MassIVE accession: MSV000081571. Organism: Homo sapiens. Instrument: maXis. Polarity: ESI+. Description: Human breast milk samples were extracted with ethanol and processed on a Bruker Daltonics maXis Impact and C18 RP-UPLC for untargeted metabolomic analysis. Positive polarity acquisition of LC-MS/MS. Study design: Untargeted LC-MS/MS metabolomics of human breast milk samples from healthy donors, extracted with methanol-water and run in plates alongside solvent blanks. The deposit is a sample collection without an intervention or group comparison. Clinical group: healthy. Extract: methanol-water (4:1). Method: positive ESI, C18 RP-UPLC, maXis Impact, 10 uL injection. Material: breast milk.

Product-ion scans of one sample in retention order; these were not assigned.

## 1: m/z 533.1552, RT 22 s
     Ion m/z    Abundance
=========================
     91.0424            3
     97.0288            3
    170.0321            4
    182.0337           24
    191.0399           50
    200.0431           29
    242.0522            6
    251.0564            4
    261.0282           11
    263.0591           26
    272.0649           52
    273.0675            4
    279.0379           12
    281.0694           23
    321.0499           17
    332.0847            7
    344.0872           12
    353.0905           47
    362.0967          100
    363.0598            8
    363.0973            6
    381.0685            4

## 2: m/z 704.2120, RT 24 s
     Ion m/z    Abundance
=========================
    127.0388            1
    145.0498            3
    163.0595           13
    204.0869            1
    272.0663            3
    281.0716            2
    325.1126            4
    343.1242            1
    353.0912            4
    362.0963           33
    363.0994            2
    365.1053          100
    366.1082            6

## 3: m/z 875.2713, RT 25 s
     Ion m/z    Abundance
=========================
    272.0634            1
    281.0707            1
    353.0924            3
    362.0965          100
    363.1000            6
    364.0941            3
    533.1522           12
    533.6591            4
    534.1569            2

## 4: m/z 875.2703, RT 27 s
     Ion m/z    Abundance
=========================
    353.0923            3
    362.0973          100
    363.0998            7
    364.0964            2
    533.1563           12
    533.6592            4
    534.1624            2

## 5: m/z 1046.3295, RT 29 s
     Ion m/z    Abundance
=========================
    163.0603            4
    204.0853            2
    325.1138            7
    326.1210            1
    343.1205            4
    362.0960          100
    363.0990            7
    364.0945            1
    365.1080           11
    366.1072            2
    366.1343            2
    533.1543           42
    533.6545           17
    534.1542            5
    534.6580            3
    535.1574            2
    702.2202            1
    702.7320            1
    704.2112            1

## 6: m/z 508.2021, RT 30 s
     Ion m/z    Abundance
=========================
     91.0424            2
    103.0538            3
    107.0500            2
    120.0809          100
    120.1107            3
    121.0850            9
    131.0488            3
    145.0493            2
    149.0596            8
    150.0640            2
    163.0682            2
    166.0860           75
    167.0574            2
    167.0878            4
    186.0744            1
    199.0153            1
    247.0767            1
    279.0331            1
    281.0753            1
    347.0989            2
    365.1119           10

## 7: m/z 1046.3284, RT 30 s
     Ion m/z    Abundance
=========================
    163.0600            4
    325.1139            5
    326.1131            2
    343.1235            6
    360.1510            2
    362.0966          100
    363.1005            7
    364.0910            4
    365.1051           12
    366.1334            2
    533.1542           47
    533.6561           13
    534.1543            4
    534.6555            3
    535.1494            2
    702.7167            2

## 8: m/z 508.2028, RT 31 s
     Ion m/z    Abundance
=========================
     85.0277            2
     87.0469            2
     91.0392            4
    103.0558            2
    120.0807          100
    121.0829            7
    131.0503            5
    137.0297            1
    145.0522            5
    149.0383            1
    149.0592            7
    163.0601            3
    166.0859           75
    167.0896            5
    174.9681            1
    185.0389            2
    204.0898            2
    279.0393            2
    326.1057            1
    365.1037           11
    366.1321            1
    505.3476            1

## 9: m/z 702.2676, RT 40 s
     Ion m/z    Abundance
=========================
    127.0401           11
    145.0501           10
    163.0606           30
    164.0644            3
    261.0221            6
    263.0626            4
    272.0637            5
    279.0356            3
    281.0701            7
    321.0518            3
    325.1151           11
    327.1161            3
    332.0932            7
    348.9722            3
    353.0971           12
    354.0955            3
    358.1996            3
    362.0977          100
    363.1142            6
    365.1081           33
    520.5958            3
    533.6533            3

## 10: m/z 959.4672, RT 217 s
     Ion m/z    Abundance
=========================
    183.1502           33
    184.1498            4
    189.1256           14
    211.1419           15
    212.1420            5
    286.1759          100
    287.1789           26
    310.2116            5
    312.3846            4
    385.2420            6
    763.0950            4
    763.6038            5
    765.0059            4
    784.1361            4
    788.3528            3
    826.3684            8
    830.6320            3
    830.8940            4
    851.3962            4
    858.3831            4
    888.6884            5
    956.4203            3

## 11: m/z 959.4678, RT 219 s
     Ion m/z    Abundance
=========================
    171.1210            6
    183.1553            7
    211.1465           28
    212.1469            6
    228.0995            6
    262.0378           18
    270.1478            6
    286.1764          100
    287.1802           24
    370.9321            6
    385.2482           10
    401.2451            5
    604.8270            6
    643.9037            5
    739.8535            5
    788.1193            9
    794.7556            5
    804.8782            5
    830.3588            5
    832.4036            5
    858.9197            7
    872.1570            6

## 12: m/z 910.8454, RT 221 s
     Ion m/z    Abundance
=========================
     86.0982            6
    120.0810           11
    129.1004            4
    183.1481           22
    184.1486            4
    189.1204            8
    211.1458           27
    212.1497            6
    219.1151            5
    233.1646           19
    234.1699            4
    241.1356            3
    258.1373            4
    261.1592           14
    286.1764          100
    287.1779           13
    330.1383            3
    421.2196            3
    559.2595            4
    590.2814            5
    676.3544            3
    737.8198            4

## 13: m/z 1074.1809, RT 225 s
     Ion m/z    Abundance
=========================
    183.1496            8
    211.1441           30
    227.0726            6
    244.0927           11
    286.1752          100
    287.1380            8
    287.1837           26
    496.9994            6
    701.7976            7
    728.4100            7
    764.8170            7
    775.3279            6
    819.7169            8
    829.7408            6
    846.7250            8
    868.7388            6
    940.1044            7
    978.7751            6
    979.1202           12
    979.4630            7
    979.6571            8
    987.4169            6

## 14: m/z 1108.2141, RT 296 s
     Ion m/z    Abundance
=========================
    115.0947            9
    198.1231            9
    211.1433           12
    226.1197           80
    227.1176            8
    228.1322           10
    248.1265            8
    257.1216            7
    323.1688            8
    328.1495            9
    339.1978           13
    342.1884            8
    345.1773          100
    346.1749           10
    436.2536           16
    437.2594           10
    470.2420            8
    555.3074           13
    640.4240            9
    754.4565            8
    780.4160           20
   1016.3231            7

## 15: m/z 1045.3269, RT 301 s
     Ion m/z    Abundance
=========================
    101.0725           24
    110.0701           16
    115.0871           21
    169.1335           19
    183.1484           56
    198.1239           30
    211.1445           54
    217.1329           19
    226.1186          100
    226.1520           18
    268.1641           18
    323.1702           26
    324.2305           18
    339.2110           18
    354.1783           15
    356.1920           16
    368.2396           15
    436.2556           37
    439.2643           16
    511.2896           28
    629.3203           15
    716.3544           18

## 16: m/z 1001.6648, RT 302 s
     Ion m/z    Abundance
=========================
    115.0894           15
    129.1017           14
    136.0743           19
    183.1537           40
    198.1208           21
    211.1440           57
    226.1183          100
    226.1551           23
    228.1308           15
    323.1729           26
    327.1694           19
    339.2025           20
    344.1960           15
    354.1801           20
    408.2625           14
    440.2534           14
    453.2429           22
    473.2390           21
    507.2239           17
    578.2926           19
    624.3720           14
    716.3577           17

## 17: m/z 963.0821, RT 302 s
     Ion m/z    Abundance
=========================
     86.0980           14
    129.1017           24
    136.0766           37
    169.1307           18
    183.1494           58
    198.1224           21
    209.0911           15
    211.1449           42
    217.1349           27
    226.1196          100
    227.1019           16
    261.1261           31
    268.1694           15
    323.1716           37
    340.1783           22
    354.1778           20
    396.2329           15
    410.2422           21
    453.2470           15
    460.2195           15
    473.2385           16
    624.3752           21

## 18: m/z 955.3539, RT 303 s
     Ion m/z    Abundance
=========================
    110.0715           22
    115.0851           15
    136.0758           23
    169.0981           18
    169.1315           22
    183.1492           53
    197.1280           15
    198.1251           27
    211.1444           56
    217.1337           17
    226.1189          100
    226.1494           18
    227.1190           18
    245.1273           15
    261.1223           14
    323.1736           23
    354.1742           15
    410.2376           15
    453.2429           19
    511.2833           16
    629.3273           19
    716.3496           21

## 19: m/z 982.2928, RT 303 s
     Ion m/z    Abundance
=========================
     84.0476           17
     86.0951           12
    183.1481           48
    205.1180           12
    209.0885           12
    211.1460           38
    226.1189          100
    226.1543           14
    233.1289           16
    323.1703           16
    327.1678           25
    340.1565           15
    354.1774           21
    366.1340           12
    436.2551           18
    470.2430           14
    511.2882           15
    598.3069           13
    624.3658           17
    729.4004           17
    862.4784           12
    890.0254           13

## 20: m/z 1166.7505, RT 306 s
     Ion m/z    Abundance
=========================
    183.1509           55
    198.1225           27
    211.1440           48
    226.1182          100
    257.1248           25
    309.1501           19
    323.1724           38
    327.1674           30
    339.2061           28
    408.2621           22
    436.2523           68
    440.2534           17
    448.2238           18
    452.2848           19
    470.2452           20
    511.2788           23
    598.2991           24
    624.3757           27
    640.3824           25
    862.4748           19
   1015.8137           17
   1143.6606           24

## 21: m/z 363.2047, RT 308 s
     Ion m/z    Abundance
=========================
    183.0669            4
    184.0745            1
    201.0801           12
    219.0896           23
    237.1008          100
    238.1057            9
    239.1043            6
    255.1116           12
    260.1219            1
    363.2024            2

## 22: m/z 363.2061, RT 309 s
     Ion m/z    Abundance
=========================
    143.0343            1
    167.0262            1
    183.0673            8
    184.0789            1
    201.0824            6
    219.0897           21
    219.2618            1
    220.0962            2
    237.1015          100
    238.1035            6
    239.1007            3
    253.0711            1
    255.1130           12
    260.1190            1
    345.1965            2
    363.2064            2

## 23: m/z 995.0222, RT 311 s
     Ion m/z    Abundance
=========================
    115.0887           16
    169.1326           18
    183.1494           53
    198.1250           27
    205.1198           18
    211.1419           41
    226.1180          100
    245.1321           14
    268.1297           23
    286.1367           24
    323.1700           21
    325.1862           16
    354.1800           20
    371.2255           17
    381.2135           21
    399.2198           17
    408.2232           18
    436.2497           17
    448.2269           20
    511.2845           23
    598.2990           24
    624.3726           30

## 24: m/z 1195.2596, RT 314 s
     Ion m/z    Abundance
=========================
    183.1477           54
    211.1448           58
    226.1196          100
    260.1024           21
    268.1307           87
    286.1419           36
    287.1457           22
    309.1593           25
    322.1787           24
    323.1734           51
    339.2052           23
    363.2068           24
    371.2270           27
    381.2204           30
    399.2308           30
    436.2591           58
    511.2843           25
    598.2994           26
    624.3683           39
    946.5227           23
   1059.6233           25
   1143.6647           22

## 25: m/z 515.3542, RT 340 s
     Ion m/z    Abundance
=========================
    131.0015            7
    208.0648            7
    233.1597            6
    252.0761            7
    258.9445            9
    265.0511            6
    265.1335            6
    269.1727          100
    270.1740            9
    287.0314            7
    289.0408            6
    291.0506           10
    314.9606            6
    331.2205            8
    363.1001            7
    364.9031            6
    371.0510            7
    371.4286            6
    389.0989            6
    431.5015            8
    438.1410            7
    472.3578            5

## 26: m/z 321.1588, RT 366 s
     Ion m/z    Abundance
=========================
    112.9900           10
    116.9867            4
    131.0011           11
    136.9294            4
    149.0130           17
    149.9810            4
    155.1428            7
    162.9626            4
    167.0218           22
    211.1008           19
    222.9400            4
    229.1160           15
    247.1206           62
    248.1218            8
    265.1330          100
    266.1383           11
    269.1189            6
    271.2896            5
    278.1465            4
    283.1410           18
    303.1490            7
    303.1894            5

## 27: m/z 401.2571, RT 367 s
     Ion m/z    Abundance
=========================
    195.1174            1
    211.0989            7
    213.1306            1
    229.1096           13
    230.1218            1
    247.1215           56
    247.2718            1
    248.1250            6
    249.1543            8
    253.1553            1
    265.1322          100
    266.1371           10
    283.1442            9
    367.2755            1
    385.2793            1

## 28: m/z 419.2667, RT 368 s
     Ion m/z    Abundance
=========================
    211.0999           14
    212.1046            1
    229.1113           16
    230.1167            2
    247.1210           73
    248.1246            8
    249.1277            1
    265.1320          100
    265.3260            1
    266.1356           11
    267.1300            2
    283.1405           12
    288.1479            1
    401.2705            1
    419.2675            3

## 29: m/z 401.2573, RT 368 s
     Ion m/z    Abundance
=========================
    110.9799            2
    190.9621            2
    193.1008            2
    211.1006           18
    229.0732            3
    229.1101           22
    230.1157            3
    231.1011            4
    247.1216           68
    248.0316            2
    248.1291            3
    249.1535            9
    265.1336          100
    266.1357           17
    267.1380            4
    270.1346            3
    283.1434           16
    288.1475            3
    307.1742            3
    327.1988            2
    341.2401            2
    345.1077            2

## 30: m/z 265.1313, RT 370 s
     Ion m/z    Abundance
=========================
    105.0691            2
    133.0317            2
    145.0665            2
    160.9455            2
    165.0043            3
    177.0538            2
    179.0241            2
    181.0097            2
    184.0747            3
    201.0572            2
    208.9266            2
    211.0995           15
    212.1082            4
    229.1076           15
    230.1171            3
    237.0704            2
    247.1230           47
    247.1671            2
    247.3060            2
    248.1243           13
    265.1313          100

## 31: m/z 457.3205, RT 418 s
     Ion m/z    Abundance
=========================
    239.1321           11
    240.1355            2
    257.1414           21
    258.1436            2
    275.1530          100
    275.2537            2
    275.2809            1
    276.1562           14
    277.1566            3
    277.1845            5
    278.1907            1
    279.1458            1
    293.1627           47
    294.1703            6
    311.1737            5
    335.1940            1

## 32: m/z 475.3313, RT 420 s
     Ion m/z    Abundance
=========================
    102.9682            2
    123.1165            3
    160.0028            3
    239.1349           14
    240.1437            3
    252.9640            3
    257.1434           20
    258.1476            7
    261.0315            2
    275.1529          100
    275.3167            3
    276.1574           10
    277.1653            2
    293.1637           47
    294.1672            4
    296.1780            2
    298.1674            2
    311.1767            5
    318.9846            4
    408.0391            3
    450.3064            3
    457.3323            3

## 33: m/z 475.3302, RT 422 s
     Ion m/z    Abundance
=========================
    131.0007            3
    163.0858            3
    203.0985            3
    217.0274            3
    221.9461            3
    239.1330           14
    245.0699            4
    257.1440           19
    262.0992            2
    275.1530          100
    276.1551           12
    277.1643            3
    279.0457            3
    293.1624           51
    294.1644            7
    311.1710            8
    341.2037            4
    391.2416            3
    431.1815            3
    457.3174            3
    458.3201            3
    459.4003            2

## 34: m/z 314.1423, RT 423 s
     Ion m/z    Abundance
=========================
    117.0336            4
    119.0842            7
    147.1161            4
    152.1171            4
    165.0368            8
    177.0049            6
    181.1647            5
    184.0087            4
    207.0776            4
    239.1324           22
    253.0888            7
    257.1412           25
    261.2237            7
    271.1020            9
    275.1518          100
    275.2233            4
    276.1513            7
    291.1311            4
    292.9598            4
    293.1670           19
    309.1362            4
    312.3556            4

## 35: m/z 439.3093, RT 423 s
     Ion m/z    Abundance
=========================
    107.0859            3
    121.1040            3
    140.0530            3
    184.0715            3
    209.1157            3
    239.1341           16
    241.1292            3
    252.1366            3
    257.1420           10
    274.0249            3
    275.1519          100
    276.0377            3
    276.1539            8
    293.1666           23
    294.1672           10
    311.1723            8
    319.2202            3
    329.1114            3
    336.1862            3
    341.0448            3
    365.0117            3
    397.1483            3

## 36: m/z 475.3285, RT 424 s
     Ion m/z    Abundance
=========================
    114.9374            4
    131.0016            4
    140.0249            8
    162.9169            5
    190.9684            4
    201.0922            5
    216.9780            6
    239.1342           14
    242.1134            4
    257.1439           21
    275.1539          100
    276.1572           11
    277.1541            4
    293.1644           48
    294.1688            8
    298.1638            6
    307.1243            5
    311.1643            8
    337.2094            5
    341.1995            8
    357.1279            5
    371.2076            5

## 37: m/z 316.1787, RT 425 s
     Ion m/z    Abundance
=========================
    105.0319            5
    139.0723            5
    150.0690            6
    153.0324            5
    161.0096            4
    179.0483            5
    187.1100            5
    189.0058            5
    192.0698            5
    193.0882            5
    207.0528            5
    239.1271           13
    240.1398            8
    256.1045            4
    257.1405           17
    258.1480            5
    275.1513          100
    276.1535           11
    277.1849            5
    287.1524            4
    293.1637           31
    294.1690           14

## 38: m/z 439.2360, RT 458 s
     Ion m/z    Abundance
=========================
     89.0625            8
    161.0112            4
    163.1422            4
    193.1220            4
    196.0343            5
    210.9724            4
    315.1878            5
    316.9904            4
    319.1949           48
    320.2001           11
    337.2063          100
    338.2127           18
    339.2166            8
    341.1798            9
    355.2162           20
    356.1515            5
    356.2172            8
    389.2620            5
    421.2187            5
    436.3163            4

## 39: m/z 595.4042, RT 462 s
     Ion m/z    Abundance
=========================
    297.1429            2
    301.2031            1
    313.2702            1
    317.1790           77
    318.1840           15
    319.1822            3
    335.1898          100
    336.1901           16
    337.1949            3
    339.2923            1
    353.1994            4

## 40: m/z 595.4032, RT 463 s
     Ion m/z    Abundance
=========================
    109.1011            2
    123.1189            1
    301.2021            3
    313.2762            3
    315.1711            1
    317.1787           67
    318.1823           15
    319.2086            3
    335.1901          100
    336.1939           20
    337.1907            2
    339.1797            2
    339.2867            3
    353.1991            3
    358.2008            2
    577.5084            1
    592.4993            1

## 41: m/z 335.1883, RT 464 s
     Ion m/z    Abundance
=========================
    130.9985           11
    140.9842           36
    149.0114           13
    152.9848           15
    165.0033           12
    166.9980           16
    169.0132           15
    171.0009           14
    171.0322           12
    174.9986           17
    178.9960           10
    182.9929           14
    185.0130           11
    189.0065           14
    190.9828           10
    199.0039           11
    199.0296           15
    225.0427           10
    303.1145           12
    317.1770           93
    318.1800           27
    335.1915          100

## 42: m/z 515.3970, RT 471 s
     Ion m/z    Abundance
=========================
    112.0276           62
    121.0356            9
    131.0036           32
    149.0141           11
    167.0239           31
    185.0349            8
    223.0494          100
    224.0550            5
    231.1433           79
    239.2385            7
    241.0588           10
    295.1950            6
    296.2026            6
    313.2053           36
    331.2146           89
    332.2138           11
    350.2593           77
    350.7578            4
    351.2594           13
    387.2440           37
    388.2553           13
    405.2518           25

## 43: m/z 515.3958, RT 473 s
     Ion m/z    Abundance
=========================
     99.0209            7
    112.0281           56
    113.0326            9
    123.1218            8
    135.0437            8
    149.0165           16
    167.0228            9
    211.8902            6
    223.0485          100
    224.0572            7
    231.1423           46
    240.0948            6
    295.1922           19
    313.2078           24
    313.2731           13
    331.2137           31
    332.2184            8
    336.0739            6
    349.2314            8
    350.2614           48
    387.2423           52
    405.2525           21

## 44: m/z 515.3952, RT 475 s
     Ion m/z    Abundance
=========================
    112.0301           18
    131.0001           14
    149.0188           14
    167.0244           14
    223.0500           53
    231.1434           35
    232.1481           12
    240.1468            8
    246.1714            8
    295.1930            9
    313.2047           29
    331.2148          100
    332.2205           15
    335.2065            8
    349.2280           20
    350.2594           35
    350.7634            8
    367.1972           20
    368.2027           11
    387.2445           26
    388.2502           13
    405.2504           13

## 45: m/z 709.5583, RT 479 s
     Ion m/z    Abundance
=========================
    184.0744            6
    185.0794            1
    231.1391            2
    313.2787            1
    350.7646            2
    353.2664          100
    354.2698           21
    355.2738            2
    363.2680            5
    363.7714            1
    364.2676            2
    376.2741            1
    376.7750            1
    379.2818           93
    380.2856           23
    381.2910            4
    383.1649            1

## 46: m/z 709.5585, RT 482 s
     Ion m/z    Abundance
=========================
    184.0732            7
    353.2669          100
    354.2702           23
    355.2764            1
    363.2647            2
    363.7784            2
    379.2824           78
    380.2858           20
    381.2895            4

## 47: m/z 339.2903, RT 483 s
     Ion m/z    Abundance
=========================
    110.9799           10
    140.9852           11
    153.0210           16
    157.0163           30
    159.0118           15
    167.0021           14
    171.0334           14
    174.9879           20
    179.0389           12
    185.0108           30
    187.0096           11
    189.0041           20
    190.9985           10
    203.0272           12
    205.0170           16
    209.0047           11
    296.1936           10
    319.1978           28
    320.1981           12
    335.1873           10
    337.1080           12
    337.2057          100

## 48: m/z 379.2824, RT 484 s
     Ion m/z    Abundance
=========================
     97.0948            6
    125.0984            6
    131.0834            5
    158.9968            6
    169.0163            6
    170.9761            5
    170.9968           10
    184.0766           10
    185.0072            8
    186.0153            6
    190.0939            6
    197.0162            7
    215.0233            8
    225.0427            7
    242.0795            6
    243.0522            7
    308.2033            7
    321.2036            6
    337.1666           17
    337.2046            6
    355.2183            5
    379.2823          100

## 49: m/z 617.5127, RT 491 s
     Ion m/z    Abundance
=========================
    189.0084            3
    195.0712            2
    197.0104            2
    211.0238            2
    213.0437            3
    241.0539            3
    313.2773           10
    334.1710            6
    335.1686           27
    335.2575            5
    336.1650            7
    337.1695           16
    338.1707            7
    339.1620            8
    339.2906            5
    351.1625            3
    353.1783            4
    354.1829            2
    361.2668            2
    476.0002            2
    540.0161            2
    617.5126          100

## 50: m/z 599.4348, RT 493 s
     Ion m/z    Abundance
=========================
    117.9570            2
    183.0107            3
    193.0887            2
    303.2152            4
    313.2709            4
    319.1942           26
    320.1965            4
    321.2314            4
    322.2279            4
    337.1603            2
    337.2061          100
    337.2780            3
    337.3182            2
    338.2072           22
    339.2080            3
    355.2143           24
    357.2361            3
    370.3617            2
    377.0865            2
    414.1302            2
    504.3364            2

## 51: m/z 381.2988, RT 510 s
     Ion m/z    Abundance
=========================
    131.0004           43
    140.9854           30
    142.9997           19
    149.0114           20
    153.0218           21
    156.9809           21
    157.0158           26
    161.0101           27
    170.9958           50
    174.9896           70
    176.9864           33
    181.0531           36
    185.0123          100
    187.0087           23
    189.0066           84
    190.0079           25
    191.0035           37
    195.0709           21
    199.0262           36
    203.0223           48
    235.0959           16
    381.2964           30

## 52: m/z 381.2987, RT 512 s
     Ion m/z    Abundance
=========================
    131.0000           35
    140.9845           35
    142.9795           19
    149.0152           17
    153.0215           18
    157.0144           25
    167.0356           28
    170.9963           74
    171.0342           17
    174.9905           67
    176.9846           24
    181.0535           29
    185.0123           94
    185.0453           21
    187.0054           25
    189.0062          100
    191.0017           32
    199.0259           46
    203.0206           52
    205.0213           25
    337.1724           17
    381.2990           19

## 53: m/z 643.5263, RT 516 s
     Ion m/z    Abundance
=========================
    184.0746           15
    304.0692            5
    311.3140            4
    337.1040            4
    339.2950           14
    340.2978            4
    341.2943            6
    361.2832            4
    547.4935            5
    641.4379           19
    641.9509           15
    643.5250          100

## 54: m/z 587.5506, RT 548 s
     Ion m/z    Abundance
=========================
    180.1494            3
    207.1360            4
    225.0980            3
    257.2490            4
    285.2398            3
    300.1501            4
    313.2813            7
    380.0269            3
    489.8468            3
    492.1494            3
    524.7969            3
    587.5528          100

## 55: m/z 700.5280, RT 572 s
     Ion m/z    Abundance
=========================
    167.0570            8
    184.0736          100
    223.0637           24
    225.0416           20
    262.2585           13
    279.2643            7
    281.0495           12
    285.0102           31
    297.0846            8
    299.0630           39
    313.2786           24
    337.2750           64
    338.2775           22
    339.2906           45
    341.0198           14
    355.0711           77
    356.0722           18
    359.0307           33
    364.2621           12
    371.1042           18
    429.0948           13
    698.4526           14

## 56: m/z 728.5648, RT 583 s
     Ion m/z    Abundance
=========================
     95.0871            5
    104.1062            2
    105.0678            3
    107.0878            3
    121.0998            4
    147.1178            3
    165.1628            3
    184.0742          100
    263.2426            2
    265.2574            2
    292.3025            7
    308.2909            3
    337.2728           44
    338.2802           15
    339.2910           24
    340.2914            6
    365.3177            3
    366.3184            3
    390.2758           10
    586.5258            2
    589.5165            6
    726.5558            2

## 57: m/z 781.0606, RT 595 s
     Ion m/z    Abundance
=========================
    184.0733          100
    185.0771           14
    200.1298            8
    203.1287           10
    221.1395           13
    223.0621           15
    224.0611           10
    261.1681           10
    300.0637           13
    301.0582           14
    355.0760           22
    356.0641           12
    357.0720           16
    359.0321           10
    371.0997           16
    372.1008            8
    373.1010            9
    374.0843            8
    392.2961            8
    417.2502            9
    533.3296           12
    708.4576           14

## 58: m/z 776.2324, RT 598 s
     Ion m/z    Abundance
=========================
    167.0573           14
    223.0639           29
    225.0439           14
    268.0062            8
    281.0540           13
    285.0115           24
    297.0878           11
    299.0596           50
    300.0609           17
    303.0175           11
    341.0197           11
    355.0722          100
    356.0697           30
    357.0669           16
    359.0303           36
    360.0278           10
    371.1016           28
    372.1000           13
    415.0425           11
    429.0891           19
    430.0939            9
    503.1073            9
